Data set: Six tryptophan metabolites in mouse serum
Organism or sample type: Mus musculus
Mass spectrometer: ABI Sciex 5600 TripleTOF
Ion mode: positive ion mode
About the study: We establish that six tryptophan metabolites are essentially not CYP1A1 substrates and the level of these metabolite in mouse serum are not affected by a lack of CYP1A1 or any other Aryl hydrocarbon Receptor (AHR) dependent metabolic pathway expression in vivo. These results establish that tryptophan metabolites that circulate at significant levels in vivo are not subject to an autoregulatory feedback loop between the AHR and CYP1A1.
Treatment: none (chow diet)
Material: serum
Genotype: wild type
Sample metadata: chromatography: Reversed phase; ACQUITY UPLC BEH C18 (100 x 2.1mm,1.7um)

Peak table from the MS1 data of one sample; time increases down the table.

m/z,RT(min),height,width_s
355.1075,9.58,2.4e3,10
829.3707,9.58,2.3e3,16
225.1483,9.58,2.0e3,8
305.1338,9.58,1.6e3,16
263.1257,9.58,1.4e3,31
827.3619,9.58,8.7e2,16
288.0391,9.58,7.8e2,13
245.1648,9.58,5.5e2,18
713.4351,9.58,4.2e2,16
818.4104,9.58,4.0e2,21
207.1371,9.58,3.3e2,16
247.6926,9.58,2.7e2,18
529.3628,9.58,2.4e2,18
279.0953,9.58,1.5e2,18
263.1230,9.63,1.9e3,13
551.3396,9.63,9.5e2,16
608.2164,9.63,8.4e2,16
413.1769,9.63,8.2e2,10
567.1927,9.63,5.2e2,18
552.2305,9.63,4.3e2,31
546.3851,9.63,3.9e2,16
335.1251,9.63,3.7e2,39
162.0756,9.63,2.2e2,52
559.2483,9.63,2.0e2,18
60.0438,9.63,1.9e2,75
72.9369,9.63,1.2e2,31
297.1679,9.67,6.9e2,13
293.1354,9.67,2.5e2,16
311.1865,9.67,1.9e2,18
478.2636,9.71,1.0e3,21
139.1115,9.71,5.0e2,13
390.2211,9.71,2.6e2,13
300.1260,9.71,1.9e2,23
558.2471,9.76,1.1e3,13
369.1886,9.76,9.4e2,16
531.3114,9.76,8.0e2,21
261.1092,9.76,6.7e2,10
355.1730,9.76,6.0e2,31
460.2493,9.76,4.0e2,16
611.2294,9.76,3.3e2,23
315.1813,9.76,2.5e2,13
124.0866,9.76,1.1e2,26
441.2090,9.80,1.8e3,18
311.1464,9.80,1.3e3,8
595.3653,9.80,1.1e3,16
401.2160,9.80,8.0e2,10
590.4087,9.80,4.8e2,16
307.1522,9.80,4.5e2,44
390.2535,9.80,2.7e2,16
309.1694,9.80,2.6e2,34
117.9337,9.80,2.0e2,39
56.0113,9.80,1.2e2,36
931.7659,9.84,4.5e2,8
125.0955,9.89,1.1e3,16
359.2576,9.89,7.8e2,16
157.1210,9.89,6.9e2,13
932.0712,9.89,4.7e2,10
300.0744,9.89,3.3e2,16
847.2441,9.89,2.9e2,13
975.1201,9.89,2.5e2,26
171.1009,9.89,1.9e2,21
464.2826,9.93,2.1e3,13
482.2925,9.93,9.9e2,10
500.3031,9.93,9.6e2,16
639.3918,9.93,8.5e2,18
522.2864,9.93,7.6e2,16
389.2510,9.93,3.5e2,18
434.2464,9.93,2.1e2,10
559.2495,9.93,1.6e2,16
122.9639,9.93,1.2e2,13
265.1418,9.97,2.6e2,28
303.1559,9.97,1.9e2,23
554.2513,9.97,1.0e2,16
69.9929,9.97,8.3e1,16
549.3246,10.02,3.7e2,18
211.1327,10.06,1.9e3,10
233.1143,10.06,1.7e3,8
683.4157,10.06,8.4e2,13
387.2003,10.06,3.6e2,16
96.9601,10.06,2.6e2,52
124.9644,10.06,1.9e2,39
500.3421,10.06,1.6e2,10
89.9390,10.06,1.4e2,26
425.1699,10.10,2.9e2,18
972.0330,10.15,2.6e3,16
971.9232,10.15,1.9e3,13
971.8099,10.15,7.2e2,13
875.2333,10.15,5.1e2,16
513.3176,10.15,3.0e2,23
930.8719,10.19,2.5e3,10
929.8680,10.19,2.4e3,10
845.5177,10.19,2.3e3,13
775.4762,10.19,2.2e3,10
327.1779,10.19,2.0e3,10
775.3076,10.19,1.9e3,8
932.5713,10.19,1.7e3,18
932.4641,10.19,1.7e3,10
932.3635,10.19,1.4e3,10
946.5737,10.19,9.8e2,10
932.7707,10.19,9.1e2,16
847.8818,10.19,8.8e2,10
946.6734,10.19,8.3e2,10
934.6655,10.19,8.0e2,8
932.1639,10.19,7.8e2,10
981.5852,10.19,6.1e2,13
343.2114,10.19,5.7e2,10
982.0024,10.19,5.5e2,13
343.1750,10.19,4.9e2,16
849.7897,10.19,4.8e2,8
255.1592,10.19,4.1e2,16
934.2690,10.19,3.8e2,16
849.4283,10.19,2.7e2,10
593.3465,10.19,2.4e2,13
223.1311,10.23,6.1e2,13
934.0646,10.23,5.5e2,21
265.1401,10.23,3.7e2,13
311.1819,10.23,3.6e2,23
727.4474,10.23,2.8e2,13
728.4501,10.23,2.6e2,13
281.1742,10.23,2.4e2,39
375.2177,10.23,2.4e2,16
314.2324,10.28,8.9e2,13
273.1694,10.28,8.8e2,13
266.1725,10.32,1.8e3,10
275.1253,10.32,1.5e3,10
311.1466,10.36,1.5e3,16
521.3291,10.36,3.3e2,10
397.2300,10.36,2.9e2,10
993.4831,10.40,9.8e2,10
993.2587,10.40,7.8e2,26
875.8297,10.45,2.7e3,8
873.1293,10.45,2.4e3,13
875.5280,10.45,2.3e3,8
988.1475,10.45,2.1e3,10
874.0331,10.45,1.9e3,8
875.4274,10.45,1.6e3,13
988.0275,10.45,1.3e3,18
972.1441,10.45,1.0e3,10
967.7191,10.45,9.4e2,16
977.4691,10.45,8.0e2,23
979.2480,10.45,7.8e2,10
989.1482,10.45,7.2e2,18
980.4651,10.45,6.9e2,16
979.5801,10.45,6.6e2,13
981.5792,10.45,6.0e2,21
979.8106,10.45,5.7e2,23
889.6329,10.45,5.4e2,8
991.2626,10.45,5.2e2,28
985.6947,10.45,5.1e2,21
978.0139,10.45,5.1e2,31
990.6999,10.45,4.8e2,23
994.5826,10.45,3.8e2,16
993.0382,10.45,3.6e2,18
983.8121,10.45,3.4e2,13
992.9211,10.45,2.7e2,21
956.6952,10.49,2.0e3,8
455.2244,10.49,1.5e3,18
974.3584,10.49,1.4e3,21
935.4613,10.49,1.3e3,8
974.4741,10.49,1.1e3,10
877.8299,10.49,1.1e3,13
978.8001,10.49,1.1e3,13
935.5757,10.49,1.1e3,8
958.6912,10.49,8.9e2,10
960.6954,10.49,8.0e2,18
877.6243,10.49,8.0e2,10
974.2486,10.49,7.9e2,16
877.5257,10.49,7.0e2,18
877.4301,10.49,6.5e2,10
978.0251,10.49,6.1e2,10
969.8185,10.49,6.0e2,18
984.8073,10.49,5.9e2,18
982.2411,10.49,5.7e2,21
983.6917,10.49,5.7e2,10
980.7941,10.49,5.6e2,16
985.5717,10.49,5.6e2,16
877.2252,10.49,5.4e2,13
960.4680,10.49,5.0e2,26
979.6971,10.49,4.6e2,21
968.0420,10.49,4.3e2,23
994.9186,10.49,3.4e2,26
966.4747,10.53,1.2e3,8
229.1436,10.53,1.1e3,21
966.3641,10.53,1.1e3,8
319.1592,10.53,9.9e2,8
981.8001,10.53,7.7e2,13
950.5775,10.53,7.1e2,18
984.2515,10.53,5.9e2,13
986.2461,10.58,8.8e2,18
991.4840,10.58,5.9e2,23
992.4747,10.58,3.8e2,28
986.4827,10.62,1.4e3,13
986.8121,10.62,1.1e3,16
971.6962,10.62,6.3e2,18
991.5953,10.62,4.9e2,18
987.0411,10.62,4.5e2,13
171.1011,10.66,1.5e3,8
328.0971,10.71,2.6e3,8
320.2423,10.71,2.2e3,8
313.1391,10.71,1.0e3,10
349.0906,10.71,9.4e2,8
369.1241,10.71,6.7e2,10
302.1758,10.71,4.8e2,21
653.4037,10.75,7.8e2,13
393.2266,10.75,7.4e2,31
466.2789,10.75,6.1e2,26
130.9660,10.75,5.8e2,16
989.3730,10.75,3.9e2,8
522.2855,10.79,1.4e3,13
483.3032,10.79,5.1e2,13
213.1091,10.79,4.4e2,18
335.2206,10.79,2.1e2,16
482.2916,10.84,1.7e3,13
277.1414,10.84,1.3e3,10
697.4298,10.84,4.5e2,21
382.2258,10.84,1.6e2,23
357.2789,10.88,1.1e3,8
199.1324,10.88,9.8e2,8
329.1006,10.88,5.7e2,21
978.9193,10.88,1.9e2,16
60.0440,10.88,1.4e2,36
253.1411,10.92,2.5e3,13
383.2067,10.92,2.3e3,16
357.1918,10.92,1.6e3,8
419.2271,10.92,1.2e3,10
984.9120,10.92,1.1e3,8
972.8119,10.92,6.6e2,8
986.6939,10.92,5.6e2,16
563.3396,10.92,5.6e2,18
989.8134,10.92,5.1e2,21
990.4767,10.92,4.7e2,34
987.3712,10.92,4.4e2,28
972.9205,10.92,4.2e2,10
973.0323,10.92,4.1e2,10
972.5709,10.92,3.9e2,10
985.8141,10.92,3.5e2,28
195.1386,10.92,3.4e2,16
741.4606,10.92,3.2e2,23
305.1734,10.92,2.4e2,28
289.1412,10.97,1.8e3,13
984.4717,10.97,1.8e3,13
981.6955,10.97,1.8e3,10
984.3598,10.97,1.5e3,10
986.9144,10.97,9.3e2,13
985.0245,10.97,7.3e2,10
986.1318,10.97,3.6e2,26
533.3249,11.05,2.4e3,16
979.4972,11.05,7.0e2,16
413.1555,11.05,4.9e2,16
281.1725,11.05,3.5e2,10
392.2282,11.10,2.0e3,10
325.1617,11.10,1.8e3,13
229.1435,11.10,1.7e3,10
554.2455,11.10,1.4e3,16
420.2580,11.10,1.3e3,13
337.2539,11.10,1.3e3,13
328.2480,11.10,1.2e3,10
441.2468,11.10,9.3e2,18
309.1672,11.10,9.2e2,26
280.1118,11.10,8.0e2,16
551.2009,11.10,7.5e2,10
419.1632,11.10,5.8e2,18
542.7547,11.10,5.1e2,16
544.2612,11.10,4.9e2,8
613.2453,11.10,4.7e2,26
520.2711,11.10,4.6e2,10
829.5112,11.10,4.5e2,8
533.7505,11.10,4.1e2,10
281.1093,11.10,4.1e2,21
785.4876,11.10,4.1e2,10
607.3652,11.10,4.0e2,13
564.9092,11.10,3.9e2,13
521.2719,11.10,3.5e2,10
567.2169,11.10,3.5e2,16
535.2719,11.10,3.4e2,13
427.1606,11.10,3.3e2,13
637.1988,11.10,2.6e2,21
255.1581,11.10,2.6e2,13
389.2676,11.10,2.0e2,21
278.6083,11.10,1.8e2,13
277.1415,11.14,1.8e3,10
283.1515,11.14,1.1e3,10
409.1822,11.14,1.0e3,16
237.1486,11.14,8.3e2,13
572.2186,11.14,8.0e2,21
267.0986,11.14,4.0e2,18
287.6114,11.14,3.7e2,18
276.1042,11.14,3.2e2,18
269.1356,11.14,3.1e2,26
288.1131,11.14,2.5e2,13
162.0761,11.14,2.4e2,31
450.2716,11.14,1.7e2,13
61.0395,11.14,9.4e1,23
251.1275,11.18,1.5e3,10
243.1590,11.18,1.1e3,10
428.1125,11.18,5.0e2,21
285.1095,11.18,4.3e2,23
429.1185,11.18,2.5e2,18
447.2947,11.18,2.2e2,13
448.2653,11.22,3.1e2,21
430.2938,11.27,1.3e3,8
923.4641,11.27,1.3e3,8
469.2406,11.27,1.0e3,18
353.1940,11.40,1.8e2,18
542.2453,11.44,1.7e3,8
549.2377,11.48,1.9e3,8
482.2890,11.48,6.4e2,21
464.2828,11.48,6.3e2,26
321.1302,11.48,3.3e2,13
473.3244,11.53,1.6e3,13
401.2164,11.53,1.2e3,10
409.1825,11.53,7.9e2,13
351.1769,11.53,6.8e2,10
281.1731,11.53,6.2e2,10
112.9551,11.53,6.2e2,41
520.2696,11.53,4.0e2,16
317.1733,11.53,3.8e2,28
514.2999,11.53,3.4e2,10
623.3980,11.53,3.3e2,10
369.2250,11.53,2.4e2,21
413.2653,11.53,2.1e2,13
237.1484,11.57,1.8e3,10
383.2033,11.57,1.7e3,21
277.1408,11.57,1.2e3,10
376.2048,11.57,9.7e2,8
439.3181,11.57,5.0e2,13
343.2096,11.57,4.6e2,8
667.4266,11.57,3.6e2,13
457.3300,11.61,1.7e3,13
497.3230,11.61,1.2e3,18
375.2059,11.61,4.1e2,16
268.1880,11.66,3.2e2,18
211.1695,11.66,2.9e2,23
355.2085,11.70,1.5e3,26
193.1580,11.70,2.6e2,18
442.1279,11.74,2.2e3,16
371.2578,11.74,2.0e3,16
334.2597,11.74,1.9e3,13
390.2209,11.74,1.5e3,8
333.1661,11.74,1.3e3,10
327.1557,11.74,1.1e3,13
383.1380,11.74,6.9e2,13
487.3041,11.74,5.4e2,10
711.4451,11.74,4.5e2,21
130.9655,11.74,4.3e2,75
755.4730,11.74,4.1e2,21
211.1332,11.74,3.5e2,21
799.5015,11.79,1.1e3,10
229.1219,11.79,7.4e2,16
433.2600,11.79,6.7e2,16
843.5280,11.79,6.1e2,16
364.2687,11.79,4.5e2,16
309.2058,11.79,3.1e2,31
397.2219,11.79,2.7e2,13
453.3012,11.79,2.6e2,16
195.1367,11.79,2.4e2,31
96.9601,11.79,2.3e2,85
379.2483,11.79,1.5e2,18
84.9946,11.79,1.4e2,21
277.1411,11.83,1.7e3,13
255.1582,11.83,1.7e3,8
577.3546,11.83,5.2e2,16
279.1573,11.87,1.2e3,13
427.2076,11.87,3.6e2,18
970.3669,11.87,2.5e2,21
968.9237,11.87,2.2e2,18
305.1723,11.92,6.4e2,18
477.2868,11.92,6.3e2,10
488.3062,11.92,4.6e2,16
335.2200,11.92,3.9e2,10
887.5572,11.92,3.3e2,16
433.2865,11.92,2.3e2,16
337.1979,11.96,5.5e2,21
307.1886,11.96,3.8e2,16
999.5010,11.96,2.9e2,18
466.2918,11.96,2.7e2,13
518.3020,11.96,2.0e2,18
209.1535,11.96,1.9e2,36
342.2637,12.00,2.3e3,10
462.2736,12.00,1.3e3,26
221.1531,12.00,6.7e2,21
345.2042,12.00,5.4e2,16
665.4110,12.00,5.1e2,18
239.1635,12.00,4.9e2,47
996.9471,12.00,4.1e2,16
510.3196,12.00,3.5e2,13
999.7200,12.00,2.4e2,26
997.0501,12.00,2.3e2,16
61.0392,12.00,1.4e2,34
261.1452,12.04,1.2e3,13
369.1880,12.04,1.1e3,16
543.3234,12.04,5.9e2,10
562.8594,12.04,5.9e2,8
497.3201,12.04,5.8e2,13
999.9492,12.04,5.7e2,8
540.8465,12.04,5.6e2,10
521.3121,12.04,5.3e2,13
383.1818,12.04,4.7e2,18
441.2470,12.04,4.5e2,39
499.3255,12.04,3.8e2,10
